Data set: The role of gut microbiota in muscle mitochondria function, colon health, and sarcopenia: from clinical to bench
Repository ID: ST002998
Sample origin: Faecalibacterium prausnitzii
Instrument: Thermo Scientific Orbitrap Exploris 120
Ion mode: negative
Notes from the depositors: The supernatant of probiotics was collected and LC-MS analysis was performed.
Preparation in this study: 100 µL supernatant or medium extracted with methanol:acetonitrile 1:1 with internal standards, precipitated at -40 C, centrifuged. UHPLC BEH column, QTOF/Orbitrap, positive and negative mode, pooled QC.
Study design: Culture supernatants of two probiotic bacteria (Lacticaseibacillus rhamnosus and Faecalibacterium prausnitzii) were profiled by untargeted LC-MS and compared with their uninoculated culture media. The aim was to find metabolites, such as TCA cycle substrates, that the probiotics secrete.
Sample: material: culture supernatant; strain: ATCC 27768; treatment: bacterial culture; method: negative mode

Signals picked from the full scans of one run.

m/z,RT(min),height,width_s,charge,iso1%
267.1,2.92,2.6e6,3,1,14
176.1,2.92,2.5e6,7,-,-
353.2,2.92,1.8e6,3,-,-
466.2,2.92,4.6e5,3,-,-
338.1,2.92,3.6e5,6,-,-
346.1,2.93,2.8e6,3,-,-
274.1,2.93,2.6e6,3,-,-
163.1,2.93,1.9e6,7,-,-
170.0,2.93,6.7e5,13,-,-
477.0,2.93,6.0e5,3,-,-
585.3,2.93,5.7e5,4,1,47
583.3,2.93,4.2e5,7,-,-
195.0,2.93,4.0e5,3,-,-
645.3,2.93,3.6e5,3,-,-
449.2,2.93,2.5e5,5,-,-
721.4,2.93,2.1e5,3,-,-
655.3,2.93,1.6e5,3,-,-
484.3,2.94,2.6e6,8,1,21
273.1,2.94,1.3e6,3,-,-
517.3,2.94,1.2e6,7,-,-
291.1,2.94,1.1e6,3,-,-
547.3,2.94,6.5e5,3,-,-
371.2,2.94,5.9e5,5,-,-
492.3,2.94,5.6e5,3,-,-
577.3,2.94,4.2e5,3,-,-
229.1,2.94,4.2e5,3,-,-
501.3,2.94,4.2e5,2,-,-
533.3,2.94,4.0e5,4,-,-
558.3,2.94,3.2e5,5,-,-
461.2,2.94,3.1e5,9,-,-
557.3,2.94,3.1e5,4,-,-
335.1,2.94,3.0e5,5,-,-
434.2,2.94,2.9e5,13,-,-
673.4,2.94,2.8e5,3,-,-
506.2,2.94,2.0e5,3,-,-
567.1,2.94,2.0e5,3,-,-
623.3,2.94,1.8e5,3,-,-
532.2,2.94,1.2e5,5,-,-
419.2,2.95,2.5e6,3,-,-
378.2,2.95,2.5e6,3,-,-
101.0,2.95,2.4e6,7,-,-
71.0,2.95,2.3e6,4,-,-
113.0,2.95,2.2e6,8,-,-
462.3,2.95,2.0e6,3,1,25
407.2,2.95,1.4e6,3,-,-
218.1,2.95,1.2e6,5,-,-
326.0,2.95,1.2e6,3,1,18
210.1,2.95,9.3e5,3,-,-
143.0,2.95,9.1e5,9,-,-
141.0,2.95,8.6e5,12,-,-
321.1,2.95,7.4e5,3,-,-
193.0,2.95,7.1e5,7,-,-
647.3,2.95,6.4e5,3,-,-
322.1,2.95,6.3e5,3,-,-
269.1,2.95,6.1e5,3,-,-
337.1,2.95,5.9e5,3,-,-
438.2,2.95,5.9e5,3,-,-
310.2,2.95,4.5e5,4,-,-
477.2,2.95,4.5e5,3,-,-
85.0,2.95,4.3e5,23,-,-
239.1,2.95,4.0e5,9,-,-
761.4,2.95,3.9e5,3,-,-
156.1,2.95,3.3e5,6,-,-
286.1,2.95,2.1e5,4,-,-
595.3,2.95,1.7e5,7,-,-
120.0,2.95,1.6e5,4,-,-
118.1,2.96,7.5e5,7,-,-
503.3,2.96,4.1e5,3,-,-
433.2,2.96,4.1e5,5,-,-
348.1,2.96,2.6e5,4,-,-
525.3,2.96,2.6e5,6,-,-
183.1,2.96,2.3e5,5,-,-
340.1,2.96,2.3e5,3,-,-
429.2,2.97,2.8e6,3,1,18
629.3,2.97,1.3e6,5,1,36
458.2,2.97,1.1e6,3,-,-
254.2,2.97,5.7e5,4,-,-
480.2,2.97,5.1e5,3,-,-
674.4,2.97,3.8e5,7,-,-
524.2,2.97,1.2e5,3,-,-
488.2,2.98,9.2e5,4,-,-
599.3,2.98,5.4e5,3,-,-
403.2,3.00,2.7e6,3,1,19
205.1,3.00,2.0e6,4,-,-
569.3,3.00,9.7e5,3,-,-
494.2,3.00,4.7e5,3,-,-
374.2,3.00,4.5e5,5,-,-
785.4,3.00,2.7e5,3,-,-
964.6,3.00,2.3e5,7,-,-
369.2,3.01,2.4e6,5,-,-
87.0,3.01,2.1e6,7,-,-
564.3,3.01,1.7e6,3,-,-
474.2,3.01,1.7e6,3,1,20
751.4,3.01,1.4e6,3,1,31
511.3,3.01,1.2e6,3,-,-
171.1,3.01,1.2e6,3,-,-
690.3,3.01,5.9e5,3,-,-
235.1,3.01,5.3e5,5,-,-
539.2,3.01,5.1e5,3,-,-
542.3,3.01,4.8e5,4,-,-
339.1,3.01,3.8e5,3,-,-
514.2,3.02,2.8e6,3,1,24
615.3,3.02,2.6e6,3,1,33
207.1,3.02,2.2e6,5,-,-
345.2,3.02,1.8e6,3,-,-
467.2,3.02,1.3e6,3,-,-
71.0,3.02,1.3e6,6,-,-
388.2,3.02,1.3e6,2,-,-
247.1,3.02,1.2e6,3,-,-
559.3,3.02,1.1e6,3,1,21
512.3,3.02,1.1e6,5,-,-
417.2,3.02,1.0e6,3,-,-
504.2,3.02,9.0e5,3,-,-
236.1,3.02,7.8e5,3,-,-
177.0,3.02,7.6e5,5,-,-
487.2,3.02,7.6e5,4,-,-
489.3,3.02,7.5e5,5,1,35
285.1,3.02,6.5e5,5,-,-
248.1,3.02,6.2e5,5,-,-
447.0,3.02,6.1e5,4,-,-
439.2,3.02,5.1e5,4,-,-
549.3,3.02,5.0e5,4,-,-
424.2,3.02,4.9e5,5,-,-
270.1,3.02,4.5e5,5,-,-
470.2,3.02,4.3e5,3,-,-
491.2,3.02,4.3e5,5,-,-
555.3,3.02,4.0e5,5,-,-
281.2,3.02,2.1e5,13,-,-
385.2,3.03,2.9e6,4,1,21
349.2,3.03,2.4e6,3,-,-
301.2,3.03,2.0e6,3,-,-
293.1,3.03,1.3e6,3,-,-
332.1,3.03,1.0e6,3,-,-
375.2,3.03,9.9e5,3,-,-
544.3,3.03,8.9e5,3,-,-
619.3,3.03,8.6e5,3,-,-
642.3,3.03,7.9e5,3,-,-
585.3,3.03,7.3e5,3,-,-
190.1,3.03,6.4e5,2,-,-
496.2,3.03,6.4e5,3,-,-
341.2,3.03,5.1e5,3,-,-
625.4,3.03,4.3e5,3,-,-
336.1,3.03,4.2e5,4,-,-
441.2,3.03,3.6e5,3,-,-
464.2,3.03,3.5e5,5,-,-
963.6,3.03,2.6e5,11,-,-
78.3,3.03,2.5e5,3,-,-
666.3,3.03,2.4e5,3,-,-
541.3,3.03,2.2e5,5,-,-
243.1,3.03,2.1e5,6,-,-
460.2,3.03,1.9e5,7,-,-
329.2,3.04,1.4e6,3,-,-
413.2,3.04,1.4e6,3,-,-
367.1,3.04,1.0e6,2,-,-
259.1,3.04,9.6e5,3,-,-
202.1,3.04,7.2e5,3,-,-
373.2,3.04,7.0e5,3,-,-
389.2,3.04,6.4e5,3,-,-
614.3,3.04,5.3e5,4,-,-
621.3,3.04,3.8e5,5,-,-
633.3,3.04,3.8e5,3,-,-
196.1,3.04,3.5e5,3,-,-
548.2,3.04,3.0e5,5,-,-
890.4,3.04,2.5e5,3,-,-
215.1,3.05,1.8e6,3,-,-
462.0,3.06,1.2e6,3,-,-
283.1,3.07,2.1e6,3,-,-
218.0,3.07,1.8e6,3,-,-
422.0,3.07,1.0e6,2,-,-
394.1,3.08,1.3e6,2,-,-
206.0,3.08,1.1e6,3,-,-
492.1,3.08,6.7e5,4,-,-
316.0,3.08,5.2e5,3,-,-
237.1,3.08,4.7e5,5,-,-
414.1,3.08,4.6e5,5,-,-
376.0,3.08,3.7e5,3,-,-
216.0,3.08,3.0e5,4,-,-
474.0,3.08,2.1e5,3,-,-
1082.6,3.08,2.1e5,3,-,-
185.1,3.09,2.0e6,3,-,-
271.1,3.09,1.0e6,3,-,-
327.1,3.09,4.4e5,3,-,-
759.4,3.09,1.2e5,3,-,-
612.3,3.11,2.3e6,4,1,27
228.1,3.11,1.5e6,5,-,-
342.1,3.11,5.0e5,5,-,-
1038.8,3.11,2.7e5,3,-,-
294.1,3.11,2.1e5,3,-,-
267.1,3.12,2.8e6,3,-,-
746.9,3.12,2.2e6,3,1,22
310.0,3.12,1.9e6,3,-,-
842.8,3.12,1.9e6,3,1,26
799.9,3.12,1.7e6,3,-,-
605.9,3.12,1.7e6,3,1,18
703.9,3.12,1.3e6,3,-,-
836.4,3.12,1.2e6,4,1,53
844.8,3.12,1.1e6,3,1,22
801.9,3.12,9.3e5,3,-,-
686.8,3.12,9.0e5,4,-,-
897.9,3.12,8.8e5,3,-,-
